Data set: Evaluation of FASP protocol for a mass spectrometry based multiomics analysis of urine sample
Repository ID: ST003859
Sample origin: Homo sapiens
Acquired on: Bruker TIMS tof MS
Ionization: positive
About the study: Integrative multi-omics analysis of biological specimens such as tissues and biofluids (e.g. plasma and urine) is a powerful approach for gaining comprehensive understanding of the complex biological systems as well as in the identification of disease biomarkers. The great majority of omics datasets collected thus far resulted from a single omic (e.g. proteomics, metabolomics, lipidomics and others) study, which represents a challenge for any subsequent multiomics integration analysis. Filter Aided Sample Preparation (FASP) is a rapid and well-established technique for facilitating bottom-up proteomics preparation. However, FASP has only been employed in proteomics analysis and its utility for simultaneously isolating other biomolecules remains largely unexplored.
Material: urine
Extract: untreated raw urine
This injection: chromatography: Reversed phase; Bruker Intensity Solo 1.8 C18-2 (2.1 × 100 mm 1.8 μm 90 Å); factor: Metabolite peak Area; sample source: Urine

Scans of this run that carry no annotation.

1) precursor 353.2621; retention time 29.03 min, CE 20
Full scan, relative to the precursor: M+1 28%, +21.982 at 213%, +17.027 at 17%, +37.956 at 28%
[
55.933 100
89.058 85
92.902 16
109.917 16
147.076 89
186.857 31
187.942 38
223.871 75
242.942 16
296.088 16
301.036 16
317.290 16
322.146 16
328.043 16
]

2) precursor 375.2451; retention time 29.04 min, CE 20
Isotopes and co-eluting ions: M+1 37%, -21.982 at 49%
[
45.033 19
62.969 5
103.053 26
107.040 5
154.029 5
191.958 10
206.929 5
243.845 5
251.111 38
254.901 24
270.118 5
296.773 5
299.829 35
313.093 5
345.320 5
368.821 5
369.679 5
375.247 100
]

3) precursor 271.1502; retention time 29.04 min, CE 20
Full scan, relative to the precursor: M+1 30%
[
49.061 18
55.016 24
72.936 66
138.098 18
152.919 74
152.935 56
156.936 100
184.903 18
194.882 18
216.890 18
245.790 18
253.896 18
254.244 58
264.769 18
]

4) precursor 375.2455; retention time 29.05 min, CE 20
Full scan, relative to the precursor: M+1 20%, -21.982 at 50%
[
55.956 15
59.894 4
71.032 4
109.880 4
121.861 4
182.177 4
297.973 4
346.928 4
351.964 4
375.243 100
]

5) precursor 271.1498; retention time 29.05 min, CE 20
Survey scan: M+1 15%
[
45.036 100
53.038 44
77.976 17
83.118 98
87.102 17
100.075 83
131.982 65
152.929 70
160.906 94
166.835 39
187.072 54
194.988 72
228.095 17
243.082 69
254.879 17
255.243 59
]

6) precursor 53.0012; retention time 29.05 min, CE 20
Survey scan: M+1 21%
[
41.992 100
48.933 100
]

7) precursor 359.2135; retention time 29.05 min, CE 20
[
45.033 100
61.038 27
112.950 6
131.000 28
134.077 6
141.142 6
165.897 27
203.255 6
210.147 6
229.170 6
263.135 6
303.047 6
357.654 6
359.211 12
]

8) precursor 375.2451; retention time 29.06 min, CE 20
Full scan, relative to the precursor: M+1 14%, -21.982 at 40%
[
74.033 4
145.062 22
158.955 4
198.781 4
203.852 18
205.989 4
296.721 4
343.057 4
354.389 4
362.252 4
375.246 100
]

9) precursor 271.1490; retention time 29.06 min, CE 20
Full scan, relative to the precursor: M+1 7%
[
45.033 100
97.097 18
186.097 15
186.804 15
210.245 15
218.165 15
]

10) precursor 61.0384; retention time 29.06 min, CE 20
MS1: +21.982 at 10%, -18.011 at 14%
[
45.676 100
]

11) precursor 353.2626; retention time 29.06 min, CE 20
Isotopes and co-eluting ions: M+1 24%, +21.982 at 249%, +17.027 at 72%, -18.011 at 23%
[
65.021 20
67.893 20
72.998 20
89.986 20
107.115 20
163.810 20
210.052 23
232.865 100
259.894 75
274.931 20
295.202 20
337.675 20
]

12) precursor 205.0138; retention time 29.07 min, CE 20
[
54.990 100
58.042 100
61.923 100
170.036 100
172.798 100
]

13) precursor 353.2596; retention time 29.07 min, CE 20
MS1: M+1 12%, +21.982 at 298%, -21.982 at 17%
[
59.030 71
74.931 16
97.906 16
104.910 16
109.100 43
113.021 16
118.942 82
142.087 70
195.168 16
198.963 16
287.135 16
291.291 18
302.771 100
306.124 16
338.322 16
]

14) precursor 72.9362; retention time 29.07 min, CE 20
[
43.392 30
55.841 30
55.934 100
58.014 30
58.298 30
66.571 30
]

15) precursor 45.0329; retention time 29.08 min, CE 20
[
44.933 100
]

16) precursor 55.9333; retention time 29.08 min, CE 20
[
49.080 16
52.894 16
55.936 100
]

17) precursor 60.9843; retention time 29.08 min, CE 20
[
67.808 100
103.732 100
105.950 100
120.613 100
126.886 100
135.874 100
166.006 100
169.274 100
197.984 100
262.004 100
263.033 100
270.979 100
302.152 100
309.947 100
321.537 100
324.520 100
370.129 100
377.984 100
385.560 100
393.407 100
394.699 100
402.538 100
404.356 100
463.615 100
467.349 100
516.150 100
549.177 100
569.063 100
569.187 100
573.056 100
646.457 100
696.565 100
713.315 100
715.970 100
719.347 100
]

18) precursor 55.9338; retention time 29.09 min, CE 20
[
55.935 100
]

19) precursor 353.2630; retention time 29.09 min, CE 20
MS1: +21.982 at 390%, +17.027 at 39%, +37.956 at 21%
[
45.032 100
102.936 15
121.062 71
122.026 31
124.865 15
145.906 15
164.842 15
165.082 75
177.109 66
239.072 15
247.995 66
248.909 80
263.114 15
264.061 15
269.950 15
309.010 15
325.699 15
]

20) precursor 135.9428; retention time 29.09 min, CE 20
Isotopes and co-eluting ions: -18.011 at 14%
[
40.018 100
49.048 19
55.933 90
58.607 19
72.686 19
96.262 19
127.407 19
]

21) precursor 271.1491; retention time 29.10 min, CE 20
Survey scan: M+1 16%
[
55.934 100
60.089 11
100.111 11
116.981 12
144.932 11
151.920 32
160.908 33
180.915 58
230.281 21
265.982 11
]

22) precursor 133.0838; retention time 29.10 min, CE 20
[
56.994 100
63.898 100
77.032 100
80.069 100
]

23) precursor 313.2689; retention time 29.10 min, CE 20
[
45.034 100
54.978 12
72.901 12
75.952 12
76.962 12
117.939 12
124.895 81
128.043 12
177.976 12
194.993 25
211.092 12
213.143 12
217.182 12
221.900 12
]

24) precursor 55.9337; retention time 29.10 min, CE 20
[
43.394 32
53.775 32
55.933 100
]

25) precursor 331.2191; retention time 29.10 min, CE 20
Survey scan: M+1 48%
[
55.006 11
64.041 11
71.086 75
116.963 47
130.978 65
132.901 41
141.987 11
150.912 100
152.865 11
154.094 12
174.899 75
183.827 11
191.166 11
193.986 55
203.939 36
209.938 41
242.269 11
245.960 55
331.215 100
]

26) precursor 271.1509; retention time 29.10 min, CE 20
[
57.067 100
143.966 70
224.148 19
266.080 19
]

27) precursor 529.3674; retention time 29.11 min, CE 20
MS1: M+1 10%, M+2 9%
[
45.035 100
48.997 13
103.919 13
117.956 13
145.839 13
193.061 13
194.956 43
198.157 13
226.924 13
232.048 13
237.830 13
239.228 13
250.049 13
275.272 13
405.906 13
409.658 13
410.880 13
487.229 13
510.679 13
]

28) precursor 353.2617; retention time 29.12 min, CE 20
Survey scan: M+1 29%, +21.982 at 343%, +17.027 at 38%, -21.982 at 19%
[
54.943 19
106.906 19
121.063 74
125.879 19
192.219 19
211.092 74
227.119 100
238.820 19
247.165 28
248.881 30
256.245 19
278.696 19
290.297 19
297.724 19
300.284 19
313.828 19
328.975 19
]

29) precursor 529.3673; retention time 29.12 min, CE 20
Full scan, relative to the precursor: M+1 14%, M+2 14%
[
57.069 74
128.043 17
133.085 100
135.089 17
184.181 17
200.827 17
234.822 17
283.836 60
294.921 74
298.755 17
317.200 17
333.923 53
333.945 17
359.744 17
365.706 17
383.790 17
404.280 17
437.133 64
443.410 17
499.075 17
502.416 17
505.719 17
]

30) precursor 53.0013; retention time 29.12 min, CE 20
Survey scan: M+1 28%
[
45.642 20
46.255 20
46.590 20
47.912 20
49.246 20
53.001 100
]

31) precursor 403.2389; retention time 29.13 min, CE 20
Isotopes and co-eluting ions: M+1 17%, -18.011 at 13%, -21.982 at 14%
[
46.064 100
85.945 18
96.064 18
106.115 18
156.188 18
186.978 76
254.094 84
255.227 90
266.188 18
299.277 18
316.126 18
341.103 18
345.296 18
351.407 18
379.455 18
386.190 18
403.244 96
]

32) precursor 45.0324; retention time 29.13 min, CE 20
[
44.855 100
]

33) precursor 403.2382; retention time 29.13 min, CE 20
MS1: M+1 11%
[
54.013 13
94.050 71
207.236 13
220.231 13
267.209 13
301.042 13
310.224 13
316.686 13
323.909 67
339.712 13
349.350 13
374.250 35
403.243 100
]

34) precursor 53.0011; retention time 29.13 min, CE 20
[
52.956 17
53.001 100
]

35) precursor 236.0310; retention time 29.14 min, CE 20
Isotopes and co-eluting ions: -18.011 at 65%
[
139.950 25
186.872 25
200.148 100
224.040 25
]

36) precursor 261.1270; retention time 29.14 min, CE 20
[
52.063 16
58.073 100
77.038 16
88.008 16
103.908 16
153.951 71
158.151 16
164.968 62
]

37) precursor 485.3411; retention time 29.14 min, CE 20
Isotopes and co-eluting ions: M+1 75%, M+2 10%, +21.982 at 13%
[
45.033 100
49.068 9
138.973 9
148.955 9
182.989 9
237.079 9
247.200 34
248.020 9
265.160 64
291.229 22
301.148 9
333.253 9
359.202 27
374.414 9
376.656 9
421.345 9
436.132 9
467.855 9
468.294 9
]

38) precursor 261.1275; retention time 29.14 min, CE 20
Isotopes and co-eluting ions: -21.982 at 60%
[
41.037 93
55.944 100
84.958 74
96.991 20
194.028 20
225.870 20
247.308 20
261.124 96
]

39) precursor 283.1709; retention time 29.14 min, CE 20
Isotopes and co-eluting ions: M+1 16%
[
45.034 78
54.953 17
67.053 100
95.118 17
156.806 17
178.020 17
197.860 17
221.278 17
256.809 17
260.950 68
277.234 17
]

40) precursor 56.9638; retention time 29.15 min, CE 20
[
48.077 100
50.630 100
]
